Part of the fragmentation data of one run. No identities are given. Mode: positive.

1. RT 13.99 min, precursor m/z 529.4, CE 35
(335.3 m/z, 2)
(345.4 m/z, 2)
(363.3 m/z, 7)
(381.3 m/z, 30)
(399.2 m/z, 4)
(437.4 m/z, 53)
(455.4 m/z, 56)
(497.2 m/z, 7)
(498.2 m/z, 3)
(511.4 m/z, 100)

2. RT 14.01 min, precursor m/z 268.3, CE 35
(135.2 m/z, 3)
(149.2 m/z, 4)
(156.2 m/z, 3)
(163.2 m/z, 5)
(177.3 m/z, 3)
(184.3 m/z, 3)
(198.2 m/z, 4)
(233.3 m/z, 56)
(250.4 m/z, 6)
(251.2 m/z, 100)

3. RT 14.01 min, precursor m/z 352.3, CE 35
(317.3 m/z, 5)
(334.5 m/z, 5)
(335.3 m/z, 100)

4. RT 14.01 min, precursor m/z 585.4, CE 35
(311.3 m/z, 18)
(329.3 m/z, 14)
(413.3 m/z, 17)
(479.2 m/z, 17)
(493.3 m/z, 40)
(511.0 m/z, 14)
(539.0 m/z, 29)
(566.6 m/z, 21)
(567.4 m/z, 100)
(568.4 m/z, 21)

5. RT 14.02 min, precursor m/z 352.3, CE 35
(317.3 m/z, 4)
(335.3 m/z, 100)

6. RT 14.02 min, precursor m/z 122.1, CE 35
(81.4 m/z, 6)
(93.0 m/z, 4)
(94.1 m/z, 4)
(102.0 m/z, 58)
(104.1 m/z, 100)
(105.0 m/z, 3)

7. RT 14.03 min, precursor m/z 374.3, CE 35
(251.2 m/z, 17)
(317.2 m/z, 16)
(319.3 m/z, 10)
(329.2 m/z, 13)
(331.1 m/z, 7)
(346.2 m/z, 5)
(355.2 m/z, 12)
(356.2 m/z, 19)
(357.2 m/z, 79)
(358.0 m/z, 100)

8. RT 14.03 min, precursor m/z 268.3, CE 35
(149.2 m/z, 4)
(163.2 m/z, 4)
(177.2 m/z, 4)
(184.2 m/z, 3)
(198.2 m/z, 3)
(212.2 m/z, 3)
(233.2 m/z, 59)
(250.4 m/z, 7)
(251.2 m/z, 100)
(252.0 m/z, 3)

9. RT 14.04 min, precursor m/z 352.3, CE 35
(317.3 m/z, 4)
(334.4 m/z, 6)
(335.3 m/z, 100)

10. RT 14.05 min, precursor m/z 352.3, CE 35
(317.3 m/z, 4)
(334.5 m/z, 6)
(335.3 m/z, 100)
(336.3 m/z, 25)

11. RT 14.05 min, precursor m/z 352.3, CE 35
(317.3 m/z, 5)
(334.5 m/z, 6)
(335.3 m/z, 100)

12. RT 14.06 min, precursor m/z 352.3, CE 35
(317.3 m/z, 4)
(334.4 m/z, 6)
(335.3 m/z, 100)
(336.3 m/z, 28)

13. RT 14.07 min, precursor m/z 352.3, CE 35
(317.3 m/z, 4)
(334.4 m/z, 4)
(335.3 m/z, 100)

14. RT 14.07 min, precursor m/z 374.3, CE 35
(251.3 m/z, 14)
(261.1 m/z, 13)
(289.1 m/z, 29)
(317.3 m/z, 32)
(319.2 m/z, 36)
(328.3 m/z, 11)
(355.4 m/z, 47)
(356.1 m/z, 20)
(357.2 m/z, 100)
(358.1 m/z, 97)

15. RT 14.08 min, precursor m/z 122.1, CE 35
(81.4 m/z, 11)
(93.0 m/z, 6)
(94.0 m/z, 3)
(95.2 m/z, 2)
(102.1 m/z, 82)
(104.0 m/z, 100)
(105.1 m/z, 3)

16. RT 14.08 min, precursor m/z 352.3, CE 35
(317.3 m/z, 4)
(334.5 m/z, 6)
(335.3 m/z, 100)
(336.3 m/z, 26)

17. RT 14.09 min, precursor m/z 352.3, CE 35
(317.3 m/z, 4)
(334.4 m/z, 5)
(335.3 m/z, 100)

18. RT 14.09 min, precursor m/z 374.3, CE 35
(251.0 m/z, 16)
(261.1 m/z, 11)
(317.2 m/z, 24)
(329.1 m/z, 12)
(331.0 m/z, 15)
(345.3 m/z, 15)
(355.3 m/z, 22)
(356.3 m/z, 36)
(357.1 m/z, 100)
(358.1 m/z, 93)

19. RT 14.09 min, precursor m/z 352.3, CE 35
(317.3 m/z, 4)
(334.4 m/z, 6)
(335.3 m/z, 100)
(336.3 m/z, 29)

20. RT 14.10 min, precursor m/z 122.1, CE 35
(81.4 m/z, 6)
(93.2 m/z, 3)
(94.0 m/z, 4)
(95.0 m/z, 2)
(102.0 m/z, 53)
(104.1 m/z, 100)

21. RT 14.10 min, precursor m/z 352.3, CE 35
(317.3 m/z, 4)
(334.7 m/z, 9)
(335.3 m/z, 100)

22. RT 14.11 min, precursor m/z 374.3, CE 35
(194.7 m/z, 14)
(255.6 m/z, 13)
(313.1 m/z, 16)
(319.3 m/z, 13)
(355.2 m/z, 23)
(356.4 m/z, 27)
(357.1 m/z, 100)
(358.1 m/z, 100)
(359.2 m/z, 13)
(374.4 m/z, 14)

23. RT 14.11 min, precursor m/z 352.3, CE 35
(317.3 m/z, 4)
(334.5 m/z, 7)
(335.4 m/z, 100)
(336.3 m/z, 27)

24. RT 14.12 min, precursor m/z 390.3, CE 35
(234.2 m/z, 10)
(235.3 m/z, 12)
(279.2 m/z, 14)
(280.2 m/z, 51)
(302.0 m/z, 11)
(345.4 m/z, 14)
(371.4 m/z, 28)
(372.3 m/z, 100)
(373.3 m/z, 33)
(390.1 m/z, 12)

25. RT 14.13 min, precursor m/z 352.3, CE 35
(317.3 m/z, 4)
(335.2 m/z, 100)

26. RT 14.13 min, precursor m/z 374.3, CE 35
(276.8 m/z, 8)
(304.8 m/z, 9)
(311.2 m/z, 11)
(319.1 m/z, 11)
(325.2 m/z, 9)
(333.0 m/z, 16)
(355.3 m/z, 32)
(356.3 m/z, 21)
(357.3 m/z, 100)
(358.1 m/z, 66)

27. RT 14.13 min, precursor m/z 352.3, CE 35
(317.4 m/z, 4)
(334.5 m/z, 6)
(335.4 m/z, 100)
(336.3 m/z, 26)

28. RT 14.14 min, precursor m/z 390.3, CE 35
(280.3 m/z, 66)
(322.0 m/z, 39)
(336.2 m/z, 51)
(345.6 m/z, 39)
(355.3 m/z, 58)
(370.3 m/z, 36)
(371.2 m/z, 55)
(372.3 m/z, 100)
(373.2 m/z, 59)
(390.3 m/z, 39)

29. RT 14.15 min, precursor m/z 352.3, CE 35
(317.3 m/z, 4)
(334.5 m/z, 6)
(335.3 m/z, 100)

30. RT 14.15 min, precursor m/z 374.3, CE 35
(179.2 m/z, 12)
(232.1 m/z, 16)
(255.0 m/z, 18)
(315.3 m/z, 13)
(316.2 m/z, 26)
(341.4 m/z, 12)
(355.3 m/z, 59)
(356.3 m/z, 24)
(357.1 m/z, 100)
(358.1 m/z, 88)
